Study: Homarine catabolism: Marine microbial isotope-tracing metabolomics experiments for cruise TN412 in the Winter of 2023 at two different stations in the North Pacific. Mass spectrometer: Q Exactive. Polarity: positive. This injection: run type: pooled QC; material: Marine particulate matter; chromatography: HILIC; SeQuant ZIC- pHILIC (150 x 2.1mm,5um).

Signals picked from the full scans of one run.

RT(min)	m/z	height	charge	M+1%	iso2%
7.69	128.082	2.3e5	-	-	-
7.69	114.066	2.2e5	-	-	-
7.69	111.056	2.1e5	-	-	-
7.69	89.071	2.0e5	-	-	-
7.69	165.114	1.9e5	-	-	-
7.69	176.093	1.9e5	-	-	-
7.69	148.087	1.8e5	-	-	-
7.69	100.051	1.8e5	-	-	-
7.69	127.087	1.7e5	-	-	-
7.69	115.087	1.5e5	-	-	-
7.69	233.114	1.3e5	-	-	-
7.69	123.056	1.3e5	-	-	-
7.69	81.045	1.3e5	-	-	-
7.69	139.087	1.2e5	-	-	-
7.69	195.124	1.2e5	-	-	-
7.69	111.067	1.1e5	-	-	-
7.69	143.082	1.1e5	-	-	-
7.69	96.056	1.1e5	-	-	-
7.69	100.040	8.8e4	-	-	-
7.69	129.066	8.3e4	-	-	-
7.69	196.108	8.1e4	-	-	-
7.69	120.056	8.0e4	-	-	-
7.69	217.108	6.8e4	-	-	-
7.69	273.146	5.6e4	-	-	-
7.69	127.050	5.6e4	-	-	-
7.69	257.152	5.5e4	-	-	-
7.69	72.045	5.2e4	-	-	-
7.69	198.124	5.0e4	-	-	-
7.69	186.124	4.2e4	-	-	-
7.69	69.045	4.2e4	-	-	-
7.71	82.014	2.0e5	-	-	-
7.71	143.048	4.1e4	-	-	-
7.72	226.936	4.5e4	-	-	-
7.74	162.113	1.6e5	-	-	-
7.74	112.421	3.6e4	-	-	-
7.75	160.097	7.9e4	-	-	-
7.77	106.087	2.0e5	-	-	-
7.77	182.067	1.9e5	1	9	-
7.77	112.062	5.2e4	-	-	-
7.79	152.071	1.4e5	-	-	-
7.79	250.051	1.3e5	-	-	-
7.80	174.113	3.7e4	-	-	-
7.80	259.148	3.6e4	-	-	-
7.85	173.128	1.6e5	-	-	-
7.85	96.045	3.7e4	-	-	-
7.86	189.123	7.9e4	-	-	-
7.86	257.152	4.4e4	-	-	-
7.86	142.052	4.2e4	-	-	-
7.86	164.136	3.5e4	-	-	-
7.86	226.180	3.4e4	-	-	-
7.88	70.066	7.9e4	-	-	-
7.88	130.050	3.7e4	-	-	-
7.88	315.158	3.6e4	-	-	-
7.88	199.180	3.2e4	-	-	-
7.89	88.076	3.5e5	-	-	-
7.89	94.546	4.7e4	-	-	-
7.89	114.128	3.6e4	-	-	-
7.91	314.049	3.4e4	-	-	-
7.94	82.538	7.6e4	-	-	-
7.94	168.069	5.0e4	-	-	-
7.94	237.987	3.3e4	-	-	-
7.95	445.165	5.9e4	-	-	-
7.95	102.128	4.6e4	-	-	-
7.95	102.055	3.6e4	-	-	-
7.97	354.051	2.7e5	-	-	-
7.97	145.072	8.6e4	-	-	-
7.98	186.944	1.4e5	-	-	-
7.98	310.310	4.7e4	-	-	-
7.98	109.102	3.6e4	-	-	-
7.98	355.934	3.3e4	-	-	-
8.00	72.081	1.7e5	-	-	-
8.00	77.039	5.2e4	-	-	-
8.01	75.100	7.1e4	-	-	-
8.03	176.139	2.0e5	-	-	-
8.03	207.059	4.8e4	-	-	-
8.03	215.088	4.5e4	-	-	-
8.03	183.028	4.0e4	-	-	-
8.04	204.123	2.4e5	-	-	-
8.04	172.116	2.1e5	-	-	-
8.04	120.093	1.6e5	-	-	-
8.04	100.025	1.4e5	-	-	-
8.04	121.090	7.9e4	-	-	-
8.04	117.991	3.8e4	-	-	-
8.04	219.047	3.7e4	-	-	-
8.06	180.052	6.3e4	-	-	-
8.07	123.103	1.2e5	-	-	-
8.07	96.081	7.5e4	-	-	-
8.07	340.029	6.1e4	-	-	-
8.09	141.066	1.7e5	-	-	-
8.09	117.754	6.8e4	-	-	-
8.09	118.420	6.0e4	-	-	-
8.09	122.099	4.7e4	-	-	-
8.09	136.087	3.9e4	-	-	-
8.09	315.158	3.7e4	-	-	-
8.09	133.105	3.6e4	-	-	-
8.10	94.046	3.5e5	-	-	-
8.10	86.097	2.2e5	-	-	-
8.10	120.972	1.1e5	-	-	-
8.10	122.094	1.1e5	-	-	-
8.10	279.159	4.7e4	-	-	-
